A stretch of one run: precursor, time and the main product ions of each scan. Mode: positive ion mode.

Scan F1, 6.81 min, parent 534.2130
265.1138 100
207.0638 82
265.1026 81
498.2480 67
417.1267 58
149.0234 52
438.3524 52
207.0552 42
385.8131 41
491.2470 40
305.1029 39
208.0623 37
138.1005 37
379.1709 37
239.1023 36
266.1125 35
177.1081 34
279.0034 34
415.1949 34
486.6663 33
335.0587 32
499.3991 32
260.1924 32
510.2522 32
171.1240 31
200.1631 31
99.0432 30
245.1154 30

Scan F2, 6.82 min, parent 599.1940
265.1100 100
207.0665 75
229.0489 68
149.0234 65
479.1574 63
551.2821 43
305.1064 37
353.0140 36
472.1985 35
362.1718 33
582.2170 30
214.1205 30
573.2577 30
581.9430 29
243.1642 28
203.0691 25
207.1158 25
447.7386 25
527.4058 25
98.0969 25
266.1175 24
112.1107 23
334.1929 23
417.3299 23
339.2873 22
373.2335 22
495.1521 22
555.1583 22

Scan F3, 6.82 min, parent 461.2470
247.1028 100
319.9301 75
268.2198 64
207.0636 56
149.0228 47
389.2460 43
238.1447 42
215.1941 40
157.1056 39
313.1257 36
248.1023 31
257.1596 25
153.0564 24
375.2765 24
415.1548 23
282.2849 23
149.0341 22
290.0374 22
156.0671 21
163.0707 21
322.2513 21
379.2709 21
189.0631 20
262.1051 20
345.1438 20
379.7444 20
420.2131 19
418.3016 18

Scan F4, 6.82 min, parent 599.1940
265.1013 100
207.0665 81
229.0531 71
265.1180 46
483.2857 43
112.1116 37
131.0761 37
149.0754 36
213.0898 36
549.6294 36
70.0653 34
249.1641 34
386.9581 31
564.2784 31
277.0738 31
480.3667 31
527.2921 31
346.0381 30
499.2665 30
556.3303 29
556.2723 28
480.1537 26
149.0266 26
444.8314 25
97.0620 24
542.3217 24
311.1153 23
479.1507 23

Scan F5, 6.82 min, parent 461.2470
461.2444 100
149.0286 54
108.0603 40
265.1191 34
229.0589 33
229.0471 28
207.0670 25
247.1099 25
380.2066 20
189.0679 20
425.8779 20
69.0737 19
346.1692 19
261.1346 18
99.0534 17
416.3651 17
362.1746 17
156.0683 16
415.2338 16
435.3486 16
314.1053 15
443.2193 15
104.0632 15
265.1029 14
337.0378 14
444.2377 14
181.0502 14
296.7446 14

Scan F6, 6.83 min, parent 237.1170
135.0846 100
223.1377 63
91.0520 38
181.0974 38
137.0962 27
143.0868 27
109.0647 26
95.0920 26
149.1263 24
129.0694 23
158.1175 22
191.1472 22
178.1675 20
222.1320 20
131.0829 19
133.1074 18
79.0549 18
121.1012 18
163.0554 17
107.0948 17
222.1208 16
95.0843 15
209.0599 15
146.0596 15
153.0645 13
220.0977 13
175.1385 13
117.0717 11

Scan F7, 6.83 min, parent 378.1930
297.1439 100
207.1530 67
135.0789 66
183.1156 59
320.2924 53
278.1125 49
296.2001 48
240.1144 47
231.1498 40
204.9852 39
113.0989 39
294.1316 39
99.0508 38
148.0866 38
221.1293 36
132.0159 35
318.1018 35
197.0667 34
79.0544 33
139.0419 33
194.1542 33
274.0992 33
292.1541 33
234.1115 32
197.1326 30
252.0409 30
161.0362 29
269.1555 28

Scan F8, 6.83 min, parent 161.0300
115.0540 100
77.0392 37
105.0361 35
105.0728 17
118.0783 13
105.0661 11
89.0425 10
91.0610 9
91.0508 9
143.0512 9
91.0566 8
119.0812 7
133.1042 7
131.0541 7
146.0574 6
144.0518 6
77.0485 6
78.0445 5
132.0744 4
93.0709 4
143.0557 4
104.0597 4
117.0751 4
128.0635 4
116.0552 3
133.0650 3
144.0893 3
145.0583 3

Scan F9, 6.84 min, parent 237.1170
208.1155 100
107.0508 53
149.1329 53
165.1342 53
227.1907 53
119.0857 51
121.1021 48
107.0834 46
83.0929 43
69.0733 38
207.1174 38
223.1424 36
182.0934 31
191.1388 30
121.0663 30
168.0918 30
202.0992 30
119.0771 29
167.0808 29
130.0655 28
222.1308 28
181.0998 27
81.0719 26
221.1219 26
112.0865 23
131.0783 23
181.0868 23
167.0692 22

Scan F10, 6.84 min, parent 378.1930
149.0225 100
261.1736 84
302.0831 80
318.2330 78
312.1542 66
274.1612 55
239.0906 54
163.0751 52
180.0261 50
156.1004 48
298.0086 45
135.0811 44
195.1082 43
256.0888 43
361.2330 42
378.1958 42
197.0645 40
221.1597 39
315.0914 39
343.2502 39
255.1029 38
349.1332 37
169.0576 36
236.0886 36
272.2108 36
154.0574 35
150.0305 33
163.0540 33

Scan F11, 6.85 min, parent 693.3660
693.3755 100
451.2114 4
353.2935 3
535.0985 3
413.1290 2
489.2349 2
337.0848 2
433.2171 2
384.1804 2
368.1682 2
571.9468 2
679.5049 2
264.1031 1
609.3102 1
452.2118 1
525.3157 1
525.3444 1
205.1346 1
448.1683 1
314.1274 1
409.1382 1
331.1387 1
676.3539 1
297.1464 1
542.1631 1
563.1373 1
444.0100 1
485.1259 1

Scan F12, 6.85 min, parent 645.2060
157.0533 100
265.1111 76
207.0653 69
207.0761 41
215.0986 38
431.8438 32
216.0901 24
149.0323 22
215.0891 19
628.2838 19
645.2147 19
421.1478 19
274.1554 18
87.0469 17
523.1325 16
423.1992 14
304.1414 14
233.1056 13
266.1166 13
599.3657 13
184.1773 11
507.2791 11
523.1119 11
604.7375 11
586.7195 11
486.9740 10
601.9728 10
429.3103 9

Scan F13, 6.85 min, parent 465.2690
282.2439 100
465.2744 18
283.2476 13
330.2279 7
149.0266 5
261.1394 5
121.0628 4
366.1297 4
208.0758 4
182.1217 4
261.1302 4
425.1187 4
175.1185 4
209.0748 3
367.1600 3
235.0444 3
144.1034 3
317.1910 3
156.1113 3
250.1052 3
259.1940 3
263.0197 3
280.2263 3
408.2085 3
419.2134 3
111.0452 3
430.1610 3
378.1467 3

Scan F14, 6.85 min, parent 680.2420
265.1101 100
207.0684 97
149.0220 42
157.0446 23
215.0923 19
381.1205 17
233.1053 17
175.0639 16
157.0614 14
663.3799 12
422.1531 12
152.0810 11
439.1711 11
233.1167 11
275.1126 10
457.2432 10
514.1122 9
414.1290 9
474.0366 9
680.2465 9
208.0758 8
571.2921 8
439.1525 8
480.1681 8
672.6865 8
413.1241 7
618.6758 7
147.1018 7

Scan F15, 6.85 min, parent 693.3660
409.7400 100
383.2116 97
425.1511 94
265.1155 90
479.1523 90
397.2891 79
494.5151 78
619.3089 76
383.9727 75
441.1552 68
589.4769 68
469.0988 65
477.2143 65
255.0800 63
207.0639 62
207.0776 57
413.1262 57
305.1611 56
577.1793 52
313.1429 51
407.1008 49
325.1211 44
521.9404 44
542.3760 44
652.1454 44
393.1714 43
394.0761 43
582.2836 43

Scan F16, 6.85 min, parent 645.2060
157.0496 100
149.0249 67
207.0626 51
265.1127 45
265.1033 28
215.0966 27
456.5516 26
207.0719 22
477.0824 22
215.0865 22
143.1089 20
247.1048 13
440.1631 12
446.1951 12
381.1250 11
587.1797 10
616.8724 10
165.0731 9
87.0419 9
636.9984 9
341.1711 9
275.1538 8
208.0703 8
547.2296 8
175.1530 8
356.2986 8
586.2449 8
193.0949 7

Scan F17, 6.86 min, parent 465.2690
282.2477 100
333.6686 16
182.9178 15
290.9889 15
283.2400 14
384.1591 13
112.1151 13
425.1565 13
408.1198 12
268.3122 12
259.2248 11
328.1739 11
197.0430 10
219.1154 10
349.1924 10
250.1017 10
424.2466 10
244.0935 9
405.2210 9
180.1329 9
227.0412 9
363.9866 9
289.1226 8
235.1036 8
322.2039 8
404.1948 8
241.1476 8
236.0538 8

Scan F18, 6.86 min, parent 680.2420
207.0684 100
265.1070 86
157.0573 41
233.1023 27
149.0224 27
439.1663 26
439.1534 25
265.1228 22
175.0719 21
215.0950 19
527.2137 14
413.1197 13
267.1341 11
157.0466 11
258.1370 10
677.2593 10
668.6946 9
311.1701 9
664.4351 9
489.2525 9
525.2979 9
100.0176 8
266.1167 8
421.1591 8
604.3083 8
469.0906 7
535.2615 7
672.0013 7

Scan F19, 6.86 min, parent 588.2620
100.1130 100
207.0694 62
588.2617 33
130.9920 24
542.3070 24
208.0703 21
149.0285 18
101.1242 15
223.0937 14
243.1248 14
192.1475 13
235.0225 12
279.0025 12
83.0854 11
459.1027 11
495.0424 11
265.1118 10
123.0812 10
395.1138 10
421.1472 10
157.0524 10
335.1040 10
150.0265 9
347.1498 9
229.0918 9
481.3664 9
496.1689 9
355.0887 8

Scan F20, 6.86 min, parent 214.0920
186.0914 100
158.1004 65
172.0739 43
198.0947 41
181.0938 33
195.1071 23
196.1063 22
185.0932 20
184.0721 19
187.0880 16
181.0840 15
173.0811 15
170.1052 14
128.0575 14
81.0759 14
167.0722 14
171.1042 14
174.0908 14
199.1012 13
146.0902 12
194.1054 12
196.1203 12
173.0888 11
117.0725 10
133.0845 10
133.0698 9
143.0895 9
156.0586 9

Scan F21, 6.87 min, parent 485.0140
149.0223 100
444.9175 81
55.0581 79
138.1292 71
296.1271 69
111.0815 64
368.2612 60
368.2474 57
208.0680 56
381.0754 56
311.2554 55
306.2237 54
270.2123 53
337.1577 53
163.0789 51
174.1535 51
198.0527 51
84.0826 47
112.0825 47
124.0854 47
221.0439 47
253.1125 47
404.1842 47
106.0410 44
175.1398 44
423.2476 44
104.0483 43
204.1749 43

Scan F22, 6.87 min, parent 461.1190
247.0930 100
149.0305 52
207.0620 45
443.2202 43
392.8379 36
189.0586 36
248.0968 30
389.2593 29
220.1327 26
303.1437 25
247.1039 25
229.0934 25
265.1085 22
114.0881 20
191.1219 20
175.1196 19
444.2648 18
229.0514 18
152.1177 17
300.1947 17
182.0896 17
112.1176 17
399.2139 16
149.0210 16
187.1041 15
346.1162 15
220.1648 15
421.1067 15

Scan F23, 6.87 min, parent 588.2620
100.1116 100
100.1189 33
279.0038 33
588.2554 30
207.0808 20
157.0589 17
157.0502 17
257.1973 16
158.0529 16
304.0462 16
207.0612 15
207.0701 15
83.0916 14
208.0735 14
545.1988 12
337.0443 11
380.1825 11
101.1170 11
216.0985 11
413.1310 11
385.1732 10
453.1394 10
112.1164 10
242.1162 10
228.1625 10
265.1062 10
173.1096 9
386.1743 9

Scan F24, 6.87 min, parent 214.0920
186.0908 100
172.0761 55
196.1078 28
168.0809 27
172.0842 25
182.1140 22
186.1040 20
115.0568 19
181.0886 18
198.0883 18
129.0730 17
199.0928 16
67.0522 15
173.1334 15
158.1022 15
180.0887 14
95.0840 14
195.1097 14
140.0540 14
200.0754 14
90.9079 13
105.0721 12
139.0348 12
154.0705 12
176.0048 12
198.0947 12
95.0946 12
196.1235 12

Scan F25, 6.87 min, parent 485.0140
207.0659 100
318.1576 63
316.2162 52
446.3311 49
179.0343 34
157.0545 34
180.8126 29
213.0817 29
279.2033 29
294.1782 29
189.0692 28
178.9609 27
149.0297 26
203.1663 25
304.2267 25
263.0962 24
467.2791 23
161.1005 22
303.0909 22
85.0304 21
317.0396 20
328.0924 20
365.0929 19
209.0687 18
467.1756 18
467.2975 18
246.0595 18
297.1919 18

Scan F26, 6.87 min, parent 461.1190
247.1003 100
207.0647 46
149.0221 33
189.0588 28
389.2591 21
265.1065 21
207.0567 18
313.1940 18
351.4324 17
205.1869 14
237.0620 12
420.2245 12
355.0783 12
167.1189 12
98.1007 11
265.1254 11
213.0782 11
254.1149 11
287.1844 11
180.1012 10
380.2475 10
229.0445 10
317.1063 10
361.2615 10
362.1438 10
401.3139 10
279.0786 9
444.1260 9

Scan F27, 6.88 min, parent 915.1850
485.0548 100
897.1686 72
915.1804 34
839.1265 31
898.1725 26
413.1240 19
486.0577 18
427.0115 17
487.0584 9
840.1276 7
428.0108 6
899.1710 4
838.1292 4
414.1280 4
368.9758 4
484.0522 3
265.1013 3
207.0602 3
428.0372 2
781.0945 2
247.0982 2

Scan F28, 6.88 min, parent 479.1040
161.0360 100
331.2115 100
235.0437 73
149.0253 49
207.0698 44
264.0657 36
207.0604 32
263.0255 26
256.1537 25
226.0359 22
265.1121 22
206.0217 16
204.9829 12
167.9957 12
98.0249 11
265.0724 10
132.0143 10
168.0064 9
226.0488 8
215.0926 8
180.1087 8
321.0711 8
265.1021 8
238.1442 7
132.0211 7
230.1308 7
247.0611 5
99.0874 5

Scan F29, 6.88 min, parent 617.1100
469.1125 100
425.0852 85
237.0776 75
193.0502 31
407.0745 24
470.1168 16
277.0717 16
426.0844 14
238.0820 8
149.0248 6
233.0424 5
278.0728 5
599.8445 5
425.1152 4
265.1093 4
529.2303 3
281.1097 3
568.2136 3
421.1652 3
599.2747 2

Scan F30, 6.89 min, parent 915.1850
485.0533 100
897.1680 66
915.1832 37
839.1225 32
898.1723 30
413.1236 26
427.0141 18
486.0590 14
840.1258 10
487.0602 7
368.9709 6
207.0659 5
484.0469 5
414.1337 5
265.1057 4
265.1161 4
487.0434 4
414.1187 3
428.0147 2
266.1126 2
838.1115 2

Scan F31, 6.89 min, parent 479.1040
331.2078 100
161.0370 85
235.0440 70
207.0650 49
149.0248 33
226.0372 29
264.0602 27
256.1542 26
462.2158 15
149.0334 15
180.0991 14
204.9862 14
332.2119 12
265.1064 11
238.1458 9
198.1211 9
209.1238 9
437.1355 9
438.1465 8
305.1128 8
469.0846 8
156.0650 8
386.1738 7
263.0293 6
189.0574 5
98.0373 5
256.1667 5
226.0513 5

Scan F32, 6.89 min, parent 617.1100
469.1123 100
237.0782 71
425.0880 70
407.0737 22
277.0726 21
193.0519 18
470.1176 12
238.0809 10
426.0878 10
149.0276 9
265.1075 6
233.0387 5
207.0616 5
373.1581 3
426.1063 3
174.0375 3
475.2158 3
186.2238 3
501.1497 2
159.0087 2

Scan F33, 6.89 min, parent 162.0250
65.0385 100
121.0284 24
121.0356 15
93.0329 11
134.1069 8
115.0501 7
122.0365 7
103.0614 6
75.0288 5
132.0889 5
147.0938 5
146.1006 4
74.0178 4
120.0841 4
80.9437 4
95.0187 4
103.0161 4
107.0693 4
116.0508 4
119.0923 4
67.0545 3
75.0228 3

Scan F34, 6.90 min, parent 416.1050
300.0497 100
149.0224 40
299.0509 35
150.0279 34
298.0452 29
151.0283 26
149.0310 26
358.0946 22
299.0403 20
190.0568 18
161.0343 14
208.0723 12
356.0859 11
189.0566 11
210.0779 10
151.0389 9
134.0367 9
264.0700 9
358.0811 9
191.0670 8
207.0638 8
209.0729 7
152.0298 7
197.1193 6
297.0501 6
121.0258 6
379.0618 6
282.0455 6

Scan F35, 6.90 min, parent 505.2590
207.0660 100
265.1078 66
149.0246 56

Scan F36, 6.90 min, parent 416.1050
300.0467 100
149.0224 78
150.0263 43
206.0211 42
299.0430 34
358.0865 31
207.0666 26
150.0352 25
235.0467 23
358.0976 19
190.0610 19
206.0373 17
151.0279 16
189.0596 16
255.0467 16
152.0349 15
209.0724 13
161.0414 13
227.1103 13
334.1662 12
208.0646 12
208.0745 12
299.0230 12
288.1468 12
209.0814 11
123.0222 11
241.1048 11
298.0351 10

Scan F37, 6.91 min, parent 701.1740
263.0227 100
469.0933 94
477.1103 73
527.1301 70
661.1143 61
431.2197 52
528.1375 52
579.3299 51
133.0930 46
287.2002 46
265.0820 44
419.0804 44
413.1176 40
327.1462 37
173.0832 36
683.2764 36
420.0912 35
265.1089 34
149.0201 33
245.0024 32
264.0288 32
534.8783 32
535.1696 32
598.1370 32
641.1963 31
510.3943 30
321.0681 29
149.0336 29

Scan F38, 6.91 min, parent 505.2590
207.0660 100
265.1078 77
149.0244 57

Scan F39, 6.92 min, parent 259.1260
98.0980 100
160.0866 30
134.0721 20
81.0691 18
157.1026 17
100.1181 14
162.0946 14
218.1539 13
178.9681 12
77.0386 12
171.0850 12
229.1837 12
188.1514 11
189.0758 10
203.0862 9
111.0049 8
115.0573 8
125.0145 8
199.0707 8
245.0677 8
144.0951 8
202.0676 8
223.1117 8
105.0727 7
116.0588 7
117.0325 7
177.0805 7
231.1085 7

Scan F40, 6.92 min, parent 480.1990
256.1549 100
207.0716 65
180.1026 37
265.1090 32
149.0215 32
174.0780 29
98.0246 28
238.1466 25
352.9998 24
161.0393 21
257.1537 20
156.0677 15
462.2134 12
198.1128 11
440.1702 9
175.0806 8
239.1505 8
332.2237 8
257.1659 8
480.1931 8
222.1096 8
363.1162 7
288.1611 7
116.0336 6
156.0614 6
229.0587 6
321.2246 6
332.2040 6

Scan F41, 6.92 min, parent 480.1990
256.1642 100
256.1515 95
207.0688 79
149.0205 60
265.1078 54
98.0245 39
83.0534 26
353.0053 22
156.0591 19
180.0998 18
463.2292 18
238.1410 17
331.0317 16
156.1807 15
198.1089 15
199.1269 15
156.0683 15
208.0683 15
332.2115 15
98.0988 13
352.9927 13
170.1202 12
239.0898 12
436.1012 12
439.1326 12
440.2271 11
161.0428 11
463.1834 11

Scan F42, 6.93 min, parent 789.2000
427.0133 100
771.1987 43
485.0495 33
485.0664 27
772.2003 27
428.0201 24
486.0598 19
789.1921 15
731.1808 12
368.9668 12
484.0535 9
597.0759 6
487.0604 6
245.0830 6
745.2082 6
368.9818 5
611.0772 5
655.1331 5
565.1432 5
456.1702 4
316.0943 4
753.1888 4
385.0350 4
445.0247 4
484.0396 3
771.3099 3
780.7884 3
669.1264 3

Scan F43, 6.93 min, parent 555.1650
265.1081 100
469.0833 43
207.0697 41
349.1246 26
474.1847 21
208.0763 20
411.0446 16
291.0913 16
411.0294 16
251.0912 16
497.1361 16
305.0967 16
143.0355 15
262.7253 14
283.0890 14
353.0083 13
149.0211 13
149.0397 13
189.0536 13
207.0562 12
266.1122 11
350.0715 11
285.1118 10
149.0309 10
147.1241 9
341.1444 9
498.1656 9
331.1165 9

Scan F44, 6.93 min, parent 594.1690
207.0654 100
179.0325 60
265.1104 45
149.0298 31
355.0815 31
453.0952 28
453.1124 27
239.0624 27
413.1219 26
337.0283 22
297.0427 17
413.1397 14
267.0934 14
211.0405 12
411.0467 11
337.0187 10
454.1065 9
297.0545 9
385.0981 9
395.2005 9
453.0803 8
414.1242 8
251.0877 8
251.0988 8
395.0677 8
493.1521 7
210.8982 7
497.7405 7

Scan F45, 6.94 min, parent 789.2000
427.0115 100
771.1987 55
485.0568 51
428.0203 24
772.1997 22
368.9695 16
789.1882 14
207.0686 12
314.0838 11
731.1890 11
385.0317 11
486.0653 11
487.0609 8
427.0385 8
669.1198 6
368.9889 6
385.0471 6
328.1986 6
643.4081 5
486.0532 5
443.0638 5
453.1195 4
400.0312 4
440.0526 4
484.0673 4
642.1837 3
163.0715 3
404.0216 3

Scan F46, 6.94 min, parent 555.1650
207.0665 100
265.1139 38
411.0402 31
149.0240 26
349.1251 26
469.0893 22
331.1255 22
251.0906 21
309.1324 20
469.0766 19
123.0904 15
349.1424 14
149.0297 13
305.1053 13
515.2571 10
225.0506 8
265.0929 8
415.0360 8
209.1215 8
383.1960 7
497.1505 7
283.0919 7
179.1096 7
133.0872 7
370.1846 7
309.1500 7
424.2081 6
157.0428 6

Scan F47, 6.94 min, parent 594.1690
207.0650 100
355.0825 54
413.1346 40
453.1097 28
395.0612 25
265.1102 23
251.0892 20
413.1209 19
356.0883 19
297.0513 18
179.0343 18
207.0765 17
439.1101 15
149.0256 14
470.5650 14
179.0274 13
160.0580 12
193.0558 11
493.1624 11
371.0807 11
265.1194 11
553.2428 10
419.2577 10
337.0198 9
165.0161 9
494.1880 9
533.0571 9
554.2136 9

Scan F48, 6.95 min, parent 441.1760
149.0244 100
337.0157 62
395.0605 44
337.0290 42
207.0734 38
338.0226 18
400.2141 16
381.7522 13
414.2544 12
396.0615 12
207.0627 11
173.0140 10
211.0797 10
220.1442 10
229.0519 10
401.1941 9
177.1010 9
266.0800 9
327.1034 9
383.8770 9
269.1080 9
341.0635 9
354.0079 9
209.0788 8
246.1440 8
423.2987 8
326.1677 8
346.1999 8

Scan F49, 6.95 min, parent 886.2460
454.1194 100
455.1214 78
810.1738 63
453.1171 61
456.1298 49
886.2363 33
454.1024 22
868.2105 19
457.1317 15
751.1413 13
458.1436 12
226.1293 7
811.1981 7
397.0697 7
672.2410 6
472.2531 6
413.1115 6
437.0940 5
645.1736 5
454.1505 4
605.1658 4
690.2131 4
869.1915 4
609.5585 4
664.2179 4
495.3240 4
600.3007 3
881.4072 3

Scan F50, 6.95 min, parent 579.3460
265.1092 100
355.1638 40
365.1768 37
247.1053 36
502.2952 35
193.0446 33
421.9086 30
250.1471 28
491.4275 27
469.0787 26
220.9626 25
149.0229 24
476.1026 22
126.1255 20
357.2130 20
367.1155 20
307.1299 20
543.2178 20
561.2729 19
205.1252 18
121.0292 17
295.0864 17
469.1026 17
489.1296 17
522.8884 17
299.2402 17
481.2719 17
484.2367 17

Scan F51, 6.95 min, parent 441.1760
149.0227 100
337.0181 89
207.0675 73
395.0800 40
145.0776 33
396.0681 30
213.0190 23
338.0227 21
400.1994 21
149.0355 21
293.0327 19
318.1785 19
423.2153 19
208.1392 18
177.0605 18
395.0623 17
411.0421 17
357.1715 16
235.0738 15
205.1065 14
229.0559 14
407.2195 13
248.1271 13
341.1357 12
205.1171 12
99.0429 12
303.1477 12
313.1936 12

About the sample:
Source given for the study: cover crops
Study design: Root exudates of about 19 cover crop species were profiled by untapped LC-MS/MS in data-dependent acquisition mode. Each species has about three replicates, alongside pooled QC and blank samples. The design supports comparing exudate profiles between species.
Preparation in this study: Root exudates analyzed by UPLC coupled to Xevo G2-XS Q-TOF mass spectrometer in fast DDA mode.
Material: root exudate
Title: CoverCrop RootExudates LCMS/MS DDA
